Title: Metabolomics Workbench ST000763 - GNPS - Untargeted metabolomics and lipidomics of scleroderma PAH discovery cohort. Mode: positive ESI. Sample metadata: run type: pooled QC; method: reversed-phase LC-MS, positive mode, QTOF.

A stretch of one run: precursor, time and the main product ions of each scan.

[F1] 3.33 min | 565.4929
peak_mz, I(rel) [%]
88.1134, 10
140.0739, 2
175.1485, 2
176.0706, 3
349.2420, 1
356.0602, 2
442.3703, 9
460.3775, 19
478.3883, 100
505.3288, 2
505.3804, 2
507.2272, 1
519.4318, 2
521.2552, 1
529.4861, 2
530.4154, 3
547.4284, 3
547.5095, 4
548.4514, 2
548.5082, 1
565.4895, 83

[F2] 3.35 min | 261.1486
peak_mz, I(rel) [%]
98.9756, 100
99.9803, 20
99.9912, 2
140.0005, 37
141.0065, 31
141.0408, 12
157.0503, 3
158.9993, 12
159.0207, 6
159.0314, 8
159.0438, 16
160.0020, 25
160.0352, 43
178.0714, 7
201.0513, 17
201.1384, 10
219.1369, 11

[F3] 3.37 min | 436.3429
peak_mz, I(rel) [%]
57.0734, 1
71.0858, 2
113.1320, 3
121.0275, 1
149.0234, 61
167.0340, 12
261.1465, 5
279.1576, 9
309.2188, 1
391.2818, 69
401.2875, 1
436.3387, 100

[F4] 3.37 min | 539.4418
peak_mz, I(rel) [%]
59.0654, 20
88.1120, 1
479.1936, 8
495.3189, 3
521.4003, 5
539.4363, 100

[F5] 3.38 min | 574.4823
peak_mz, I(rel) [%]
95.0910, 3
119.0914, 3
135.1175, 4
173.1395, 4
187.1503, 2
277.2158, 20
279.2319, 18
293.2485, 4
427.3419, 3
447.3284, 5
459.3369, 2
460.3489, 6
469.3257, 3
469.3646, 3
473.3532, 6
487.3812, 3
521.4417, 13
539.4435, 16
556.4326, 6
556.4528, 4
557.4540, 94
574.4778, 100

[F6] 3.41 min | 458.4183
peak_mz, I(rel) [%]
59.0623, 2
88.1129, 94
281.0515, 7
281.2621, 2
285.1575, 2
286.1773, 3
292.1329, 6
324.1789, 3
360.9507, 2
374.1823, 2
375.1590, 3
391.3414, 3
391.3623, 2
398.2944, 29
399.2462, 8
409.3462, 3
423.3342, 6
423.3869, 16
441.2107, 2
441.3155, 4
441.3575, 6
458.4184, 100

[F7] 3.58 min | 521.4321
peak_mz, I(rel) [%]
59.0629, 14
102.1294, 1
131.0801, 1
183.0943, 1
184.0700, 3
185.0811, 1
236.1050, 1
327.2163, 2
391.3734, 1
420.2447, 4
434.2579, 1
434.2729, 6
438.2243, 2
438.2627, 1
445.3679, 1
461.2958, 4
461.3595, 3
486.4118, 1
503.4395, 1
503.4533, 1
504.3282, 4
521.4295, 100

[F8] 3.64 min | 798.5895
peak_mz, I(rel) [%]
113.1326, 2
149.0230, 19
167.0335, 6
184.0732, 2
261.1481, 3
279.1587, 9
391.2831, 100
408.3107, 3
780.5478, 3

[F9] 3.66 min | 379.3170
peak_mz, I(rel) [%]
59.0623, 1
84.0827, 4
88.1146, 1
101.1090, 2
214.9551, 10
236.1384, 2
253.1599, 1
254.1389, 1
257.0214, 1
258.9441, 6
258.9802, 2
275.0031, 1
278.1558, 2
279.0920, 4
295.1802, 1
296.1674, 10
319.2959, 1
320.1963, 2
337.2142, 4
347.3152, 1
351.2005, 1
379.3175, 100

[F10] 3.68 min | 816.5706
peak_mz, I(rel) [%]
184.0732, 13
185.0776, 1
676.4495, 1
716.4943, 1
798.5621, 16
816.5721, 100

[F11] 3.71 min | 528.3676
peak_mz, I(rel) [%]
71.0852, 1
83.0844, 1
88.1140, 4
125.1302, 1
135.1201, 1
149.0939, 2
165.0894, 6
237.2126, 1
245.0496, 21
339.2870, 5
431.3746, 2
431.3946, 3
468.2746, 2
475.4180, 2
493.0820, 2
493.3804, 10
493.4097, 2
493.4370, 2
510.4024, 2
511.3415, 100
511.3905, 3
519.8964, 1

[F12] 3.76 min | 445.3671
peak_mz, I(rel) [%]
59.0628, 21
165.0897, 68
167.0707, 34
175.1103, 22
179.0685, 41
185.1236, 14
203.1048, 39
205.1190, 28
315.1792, 18
316.1917, 48
325.0361, 30
340.9898, 14
341.0183, 35
399.3584, 24
400.2457, 25
400.2708, 12
409.3351, 19
427.3331, 26
427.3578, 100
428.3022, 15
428.3699, 58
429.0869, 27

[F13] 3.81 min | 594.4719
peak_mz, I(rel) [%]
81.0711, 2
95.0850, 2
100.1122, 10
184.0740, 2
209.1543, 2
223.1698, 2
243.2045, 3
261.2201, 2
263.2398, 2
279.2317, 39
405.3689, 7
419.3831, 2
447.3338, 3
477.3893, 5
487.0544, 2
513.4634, 4
523.4456, 7
541.4614, 14
559.4677, 54
576.4940, 2
577.4799, 31
594.4699, 100

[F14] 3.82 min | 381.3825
peak_mz, I(rel) [%]
84.0819, 10
88.1185, 12
102.1258, 13
143.0771, 3
143.1219, 13
172.9437, 10
195.1743, 4
200.9775, 7
238.1213, 28
252.1612, 8
260.9550, 8
280.0988, 13
280.2079, 18
322.1674, 14
339.1577, 19
381.3842, 100

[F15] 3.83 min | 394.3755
peak_mz, I(rel) [%]
57.0690, 7
59.0638, 60
71.0834, 16
73.0900, 6
88.1103, 13
89.0585, 17
133.0859, 18
149.0250, 100
150.0249, 96
151.0242, 96
151.0335, 57
152.0339, 49
167.0433, 15
168.0371, 28
169.0365, 12
169.0482, 9
181.0627, 10
195.1194, 56
281.1526, 12
282.1696, 50
377.3250, 39
394.3800, 65

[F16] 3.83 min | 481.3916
peak_mz, I(rel) [%]
71.0864, 3
84.0806, 12
88.1132, 77
89.1165, 69
90.1205, 6
257.0040, 16
327.2917, 100
413.2513, 7
413.2814, 13
446.3791, 28
463.4167, 14
481.3882, 46

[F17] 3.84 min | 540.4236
peak_mz, I(rel) [%]
59.0624, 6
88.1132, 14
102.1289, 13
253.1040, 18
327.1940, 10
445.3638, 90
477.3742, 15
477.3939, 100
477.4087, 39
495.4030, 43
505.4370, 62
522.4495, 13
523.3644, 6
523.4086, 38

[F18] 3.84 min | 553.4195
peak_mz, I(rel) [%]
59.0628, 17
163.0912, 2
489.4510, 4
493.2475, 6
493.3494, 1
553.4193, 100

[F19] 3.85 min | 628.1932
peak_mz, I(rel) [%]
73.0488, 2
147.0642, 1
149.0437, 1
207.0325, 7
221.0846, 1
223.0642, 26
241.0749, 4
265.0205, 1
266.9986, 22
281.0513, 22
297.0836, 8
324.9855, 1
341.0188, 21
355.0703, 92
371.1017, 100
389.1132, 2
429.0890, 17
445.1202, 31
519.1357, 1
593.1561, 7
611.1697, 6
628.1949, 59

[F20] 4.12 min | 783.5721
peak_mz, I(rel) [%]
184.0725, 2
301.1393, 1
393.2969, 100
413.2652, 40
783.5692, 55

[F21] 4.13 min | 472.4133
peak_mz, I(rel) [%]
59.0623, 11
60.0869, 3
74.1020, 4
88.1132, 6
102.1276, 100
133.1017, 5
227.2028, 5
301.1414, 9
301.1553, 4
302.1323, 3
352.2175, 3
373.3383, 3
373.3751, 4
391.3545, 3
391.3926, 13
409.3963, 8
412.3349, 6
413.2642, 81
414.2719, 76
423.3460, 7
437.3949, 20
455.3154, 5

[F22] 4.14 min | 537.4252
peak_mz, I(rel) [%]
59.0630, 16
222.0835, 1
282.0455, 1
337.2005, 1
375.2846, 3
419.3611, 1
433.2884, 1
477.3289, 2
479.3838, 1
520.2110, 1
535.7108, 4
537.4232, 100

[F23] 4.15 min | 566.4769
peak_mz, I(rel) [%]
88.1137, 32
133.0983, 1
135.1178, 1
147.1175, 1
161.1316, 1
165.0909, 1
175.1478, 1
203.1830, 1
215.1737, 1
219.2041, 1
257.2315, 2
287.2673, 1
299.2737, 1
311.2926, 1
369.3512, 43
428.2956, 1
461.3405, 1
465.3326, 1
479.3763, 3
548.3795, 2
549.4263, 1
566.4752, 100

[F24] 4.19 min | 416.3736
peak_mz, I(rel) [%]
88.1132, 70
102.1289, 3
129.0545, 5
184.0714, 5
184.0801, 3
199.0729, 3
255.2018, 7
273.2230, 3
299.1577, 3
304.1398, 4
333.1564, 4
333.1886, 3
339.2847, 4
339.3380, 3
381.3272, 3
399.1956, 3
399.2252, 4
399.2471, 23
399.2672, 7
399.3320, 84
401.1680, 4
416.3700, 100

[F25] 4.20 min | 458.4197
peak_mz, I(rel) [%]
88.1134, 78
173.0408, 18
231.0631, 4
285.1816, 5
286.1675, 11
333.1680, 7
351.3252, 5
381.3272, 8
391.3640, 10
397.2946, 4
398.2961, 100
399.2396, 7
400.3557, 4
423.3439, 7
423.3581, 17
423.3875, 13
423.4115, 14
441.2496, 6
441.3182, 11
441.3693, 10
441.3977, 23
458.4195, 83

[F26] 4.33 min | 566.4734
peak_mz, I(rel) [%]
88.1128, 40
119.0838, 2
133.1002, 2
159.1191, 2
209.1383, 1
210.1452, 2
283.2064, 3
284.2070, 2
295.2117, 2
349.2652, 1
361.2545, 2
369.3449, 2
379.3609, 2
420.3007, 3
428.3063, 4
456.3470, 2
479.3746, 10
486.3382, 4
531.4827, 2
548.3884, 4
549.4592, 3
566.4790, 100

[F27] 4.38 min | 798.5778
peak_mz, I(rel) [%]
113.1319, 2
149.0227, 21
167.0333, 7
184.0724, 21
261.1493, 3
279.1577, 8
391.2834, 100
408.3095, 3
639.5018, 1
657.5025, 2
739.4681, 1
762.5056, 1
780.5524, 53

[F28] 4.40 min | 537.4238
peak_mz, I(rel) [%]
59.0614, 12
88.0694, 3
102.1289, 4
501.4500, 8
537.4208, 100

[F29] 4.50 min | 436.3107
peak_mz, I(rel) [%]
57.0723, 2
71.0867, 3
88.1137, 2
113.1308, 3
125.0573, 2
149.0232, 100
153.0531, 3
167.0335, 16
236.1323, 2
261.1447, 6
276.1714, 1
278.1836, 2
279.1580, 17
281.1790, 1
353.2015, 2
376.2866, 26
380.2800, 3
390.0442, 1
391.2853, 92
400.3158, 2
418.3360, 7
419.3151, 5

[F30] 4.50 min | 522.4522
peak_mz, I(rel) [%]
83.0869, 2
88.1133, 73
132.1109, 3
132.1364, 29
165.0933, 8
184.0735, 4
356.2335, 3
361.3437, 5
416.2784, 14
427.3635, 4
445.1178, 4
445.2682, 6
445.3646, 24
487.3673, 30
487.3844, 23
505.3125, 8
522.4498, 100

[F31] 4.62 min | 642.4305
peak_mz, I(rel) [%]
105.0705, 5
221.2322, 2
239.2372, 21
252.1120, 1
252.1469, 1
367.2847, 6
369.2280, 2
385.2941, 47
413.2656, 3
414.2711, 1
453.3584, 2
487.3408, 29
505.3518, 70
505.3856, 3
579.4395, 1
582.4409, 2
601.4290, 6
606.4454, 8
607.3911, 2
625.3158, 6
625.4095, 58
642.4388, 100

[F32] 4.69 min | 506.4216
peak_mz, I(rel) [%]
88.1140, 49
147.1158, 1
198.9150, 2
265.0627, 13
321.1241, 12
321.1449, 2
377.1828, 45
400.3569, 3
407.3519, 1
418.3785, 5
423.2049, 1
423.2470, 2
428.3539, 3
428.3823, 2
431.9236, 2
433.2508, 39
446.3715, 6
446.3857, 4
471.2304, 2
489.3080, 100
506.4153, 78

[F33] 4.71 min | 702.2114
peak_mz, I(rel) [%]
73.0485, 2
147.0657, 2
149.0451, 2
207.0328, 6
223.0640, 18
266.9999, 16
281.0517, 24
297.0831, 13
315.0937, 4
341.0188, 35
355.0706, 75
371.1019, 72
415.0370, 2
429.0890, 55
445.1205, 50
463.1306, 2
503.1050, 2
519.1372, 4
651.1449, 2
667.1746, 18
685.1865, 3
702.2123, 100

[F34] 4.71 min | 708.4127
peak_mz, I(rel) [%]
88.1134, 17
357.0702, 1
358.0715, 1
359.0690, 1
373.1071, 1
374.0998, 1
375.0990, 1
449.1193, 1
673.1797, 1
708.4150, 100

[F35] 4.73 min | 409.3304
peak_mz, I(rel) [%]
57.0729, 3
71.0851, 3
113.1334, 2
114.1398, 2
121.0274, 2
149.0230, 100
150.0258, 50
151.0773, 2
165.0904, 2
167.0345, 17
167.0547, 2
168.0392, 7
177.0882, 2
187.1085, 2
219.1376, 3
261.1507, 5
262.1492, 5
265.1726, 2
279.1552, 7
280.1587, 10
349.0082, 2
392.2869, 85

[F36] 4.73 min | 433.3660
peak_mz, I(rel) [%]
71.0875, 1
85.0995, 1
88.1169, 4
113.0602, 5
125.0595, 6
149.0213, 7
155.0667, 8
167.0723, 8
350.1825, 2
350.2169, 5
373.3441, 5
388.3646, 1
391.3548, 8
397.2769, 3
416.2489, 4
433.3637, 100

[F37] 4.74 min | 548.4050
peak_mz, I(rel) [%]
157.0890, 1
165.1058, 1
317.0908, 1
376.3893, 12
394.4021, 10
451.3588, 1
474.3623, 4
505.3593, 1
513.4009, 1
516.3249, 1
530.3759, 1
530.3999, 12
531.4425, 2
548.4031, 100

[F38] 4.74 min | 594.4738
peak_mz, I(rel) [%]
85.0283, 1
100.1153, 4
119.0781, 2
145.0470, 1
147.1205, 2
149.1285, 1
177.1682, 2
184.0737, 2
189.1654, 1
243.2153, 2
257.2185, 3
261.2473, 2
279.2374, 2
397.3817, 100
428.3759, 1
456.9992, 3
487.0667, 2
533.3405, 7
541.4642, 3
559.4656, 19
577.4836, 4
594.4681, 57

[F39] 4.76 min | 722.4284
peak_mz, I(rel) [%]
101.1056, 6
102.1271, 18
149.0475, 7
177.1128, 6
184.0718, 44
185.0734, 15
291.2214, 5
413.2571, 15
538.4535, 14
539.4634, 39
539.4825, 9
607.4824, 25
607.5556, 11
611.0377, 15
617.1720, 33
662.1976, 8
663.4254, 18
663.4513, 100
704.5679, 16
705.4917, 12

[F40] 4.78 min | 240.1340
peak_mz, I(rel) [%]
84.0844, 5
85.0411, 24
114.0309, 4
127.0510, 2
127.0868, 45
149.0258, 7
153.1008, 2
155.1162, 2
156.0769, 3
157.1357, 2
164.0785, 3
171.1432, 3
180.9776, 7
181.0977, 3
195.1186, 4
198.0833, 3
198.0935, 4
198.1243, 8
198.1608, 3
223.1138, 5
223.1603, 2
240.1351, 100

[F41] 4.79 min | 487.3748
peak_mz, I(rel) [%]
59.0620, 4
88.1144, 8
97.0773, 6
151.0782, 2
165.0874, 8
177.0951, 2
189.0929, 2
191.1039, 5
203.1054, 6
205.1181, 2
217.1279, 3
231.1386, 3
231.1456, 2
245.1465, 2
339.0718, 4
409.3451, 3
427.3592, 20
445.3652, 22
452.4139, 2
469.3466, 5
470.4280, 2
487.3732, 100

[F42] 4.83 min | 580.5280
peak_mz, I(rel) [%]
88.1102, 4
231.2102, 3
259.2429, 2
263.2333, 3
281.2439, 2
303.2329, 5
361.3088, 3
405.3709, 3
415.3590, 4
419.3555, 3
419.3887, 5
429.3718, 3
433.4056, 3
445.3589, 2
488.3931, 5
527.4779, 44
543.7663, 3
544.4728, 9
545.4907, 100
562.4824, 6
563.4991, 43
580.5271, 81

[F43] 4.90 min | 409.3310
peak_mz, I(rel) [%]
57.0715, 5
71.0877, 7
85.1011, 4
149.0238, 100
150.0268, 39
151.0733, 7
165.0896, 10
167.0343, 8
168.0410, 7
177.0907, 9
179.1059, 6
181.0822, 4
191.1056, 5
205.1225, 4
251.1667, 4
265.1833, 4
279.2033, 4
280.1623, 9
321.2424, 7
373.3166, 4
392.2866, 57
409.3330, 71

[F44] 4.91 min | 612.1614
peak_mz, I(rel) [%]
73.0483, 2
165.0898, 4
166.0953, 2
207.0309, 8
223.0642, 20
265.0135, 3
265.0263, 2
266.9966, 14
281.0508, 80
297.0818, 39
299.0589, 12
355.0692, 95
371.1002, 42
373.0759, 3
385.9562, 2
431.3919, 6
432.3890, 6
433.3947, 11
487.0488, 3
577.4788, 2
595.1348, 32
612.1619, 100

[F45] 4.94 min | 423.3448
peak_mz, I(rel) [%]
74.0985, 4
85.1043, 8
88.1155, 12
109.0987, 4
127.0832, 3
127.1166, 6
165.0893, 11
167.0873, 4
177.0900, 11
183.0959, 7
187.1136, 3
214.9920, 4
239.1407, 6
293.2080, 12
324.3333, 10
335.2596, 10
340.2042, 11
363.0769, 8
381.3385, 8
391.3490, 5
405.3375, 19
423.3485, 100

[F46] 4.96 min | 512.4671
peak_mz, I(rel) [%]
85.0295, 2
125.0600, 5
327.2013, 3
335.3291, 4
357.3147, 3
373.3487, 6
375.3239, 16
379.3579, 5
381.3348, 4
389.3423, 7
391.3554, 13
399.3268, 4
407.3508, 27
409.3305, 2
417.3345, 9
421.3671, 6
435.3458, 40
449.3623, 11
453.3929, 2
477.3568, 3
495.3677, 14
512.4658, 100

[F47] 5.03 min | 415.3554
peak_mz, I(rel) [%]
88.1164, 16
89.1177, 8
89.1252, 1
131.0866, 2
151.0741, 51
151.9068, 4
177.0914, 16
177.9205, 3
189.1309, 6
190.0993, 6
191.1028, 12
205.1222, 21
328.1770, 4
355.1198, 13
355.7309, 18
357.2490, 8
374.3433, 4
387.3282, 6
415.3538, 100

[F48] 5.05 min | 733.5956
peak_mz, I(rel) [%]
184.0729, 28
657.5311, 1
675.5411, 100
733.5935, 16

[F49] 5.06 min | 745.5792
peak_mz, I(rel) [%]
86.0989, 2
184.0721, 34
429.3673, 2
463.3261, 5
489.3345, 1
562.4401, 3
638.4470, 4
685.4738, 2
686.4313, 6
687.4948, 2
687.5323, 9
687.5580, 4
697.4957, 4
698.5339, 7
713.4656, 5
713.4936, 9
714.9905, 2
727.5170, 2
727.5884, 3
728.4886, 2
743.2159, 1
745.5815, 100

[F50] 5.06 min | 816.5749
peak_mz, I(rel) [%]
184.0737, 12
236.2442, 1
264.2667, 2
426.1809, 1
429.3761, 1
676.5677, 1
694.5034, 1
697.5264, 1
698.5272, 3
699.5236, 1
719.5902, 1
729.5286, 4
754.4783, 1
754.9937, 1
756.5458, 4
756.5725, 1
758.5701, 16
798.5442, 1
798.6023, 1
799.5268, 1
799.6146, 1
816.5736, 100

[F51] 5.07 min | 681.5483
peak_mz, I(rel) [%]
468.4813, 2
474.4619, 1
492.4606, 1
492.4788, 1
498.4850, 15
622.4761, 32
664.4791, 1
681.5519, 100

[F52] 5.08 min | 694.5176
peak_mz, I(rel) [%]
104.1091, 1
137.1293, 1
184.0746, 1
236.2395, 1
252.2338, 1
253.2549, 1
280.2643, 2
346.0151, 2
346.0334, 1
357.2516, 1
418.2284, 1
448.7748, 2
474.4635, 8
492.4791, 7
493.4983, 1
579.5329, 25
624.4136, 1
654.4169, 4
654.4400, 1
664.9775, 10
665.4728, 1
694.5157, 100

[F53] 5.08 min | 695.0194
peak_mz, I(rel) [%]
280.2650, 2
286.9423, 1
346.0140, 1
448.7762, 1
449.2882, 1
474.4701, 6
475.4662, 4
492.4756, 5
493.4738, 3
579.5231, 2
579.5457, 3
580.5286, 1
580.5540, 2
635.1902, 1
654.4040, 2
654.4313, 1
664.9647, 1
664.9836, 1
665.4800, 8
692.7983, 1
695.0161, 100

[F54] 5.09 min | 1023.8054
peak_mz, I(rel) [%]
184.0737, 21
262.2546, 7
263.2575, 5
518.4753, 9
518.5059, 13
519.4938, 48
536.5160, 5
537.4962, 5
633.5179, 11
638.4458, 9
638.4738, 7
675.5424, 86
676.5530, 13
681.5213, 7
697.4751, 7
697.5278, 100
698.5082, 8
698.5411, 8
843.6114, 11
1002.9917, 4
1005.6618, 78
1023.8032, 75

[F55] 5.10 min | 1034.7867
peak_mz, I(rel) [%]
514.4456, 2
514.4680, 5
638.4493, 17
639.4482, 2
675.5561, 1
689.5570, 2
697.5245, 100
698.5045, 3
698.5336, 7
750.4899, 1
974.6631, 1
1014.0024, 1
1014.7596, 1
1034.7930, 58

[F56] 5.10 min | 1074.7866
peak_mz, I(rel) [%]
514.4666, 4
515.4626, 2
638.4349, 5
638.4589, 10
638.4884, 2
639.4606, 5
697.4852, 5
697.5276, 62
698.5319, 27
699.5443, 5
700.4984, 3
776.4955, 2
822.4907, 3
856.5687, 2
1014.6022, 2
1043.7612, 5
1044.9677, 10
1045.0043, 4
1054.1218, 4
1074.7766, 100

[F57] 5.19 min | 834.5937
peak_mz, I(rel) [%]
184.0719, 9
236.2344, 6
264.2708, 2
474.4604, 5
492.4768, 33
510.4838, 9
649.4835, 1
649.5197, 4
651.5101, 2
654.5308, 3
675.4380, 1
689.4895, 3
703.5632, 2
723.5416, 6
775.4898, 2
776.5764, 12
776.5980, 5
781.5153, 1
781.5593, 2
816.5817, 41
817.6112, 2
834.5859, 100

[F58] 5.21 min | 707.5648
peak_mz, I(rel) [%]
184.0725, 1
494.4857, 2
500.4811, 1
518.4915, 1
524.4993, 14
648.4911, 24
705.2840, 1
707.5637, 100

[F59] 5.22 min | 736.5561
peak_mz, I(rel) [%]
184.0724, 23
431.2765, 1
595.4647, 1
677.4730, 1
678.5049, 100
702.5535, 3
719.5047, 1
723.5442, 2
725.5328, 2
736.5510, 50

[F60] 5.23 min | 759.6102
peak_mz, I(rel) [%]
184.0732, 26
683.5489, 1
701.5555, 100
759.6062, 18

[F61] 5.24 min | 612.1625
peak_mz, I(rel) [%]
207.0318, 16
223.0642, 27
265.0188, 3
266.9995, 7
281.0505, 100
297.0823, 57
299.0632, 10
355.0694, 93
371.0989, 6
373.0811, 8
505.0943, 1
595.1381, 23
612.1648, 73

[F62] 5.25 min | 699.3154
peak_mz, I(rel) [%]
184.0767, 44
516.4820, 23
522.1412, 5
594.1445, 5
601.5209, 10
639.1549, 100
640.4761, 38
657.1665, 20

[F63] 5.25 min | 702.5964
peak_mz, I(rel) [%]
86.0980, 2
124.9996, 5
184.0727, 100
185.0759, 35
684.5484, 9
700.3159, 3
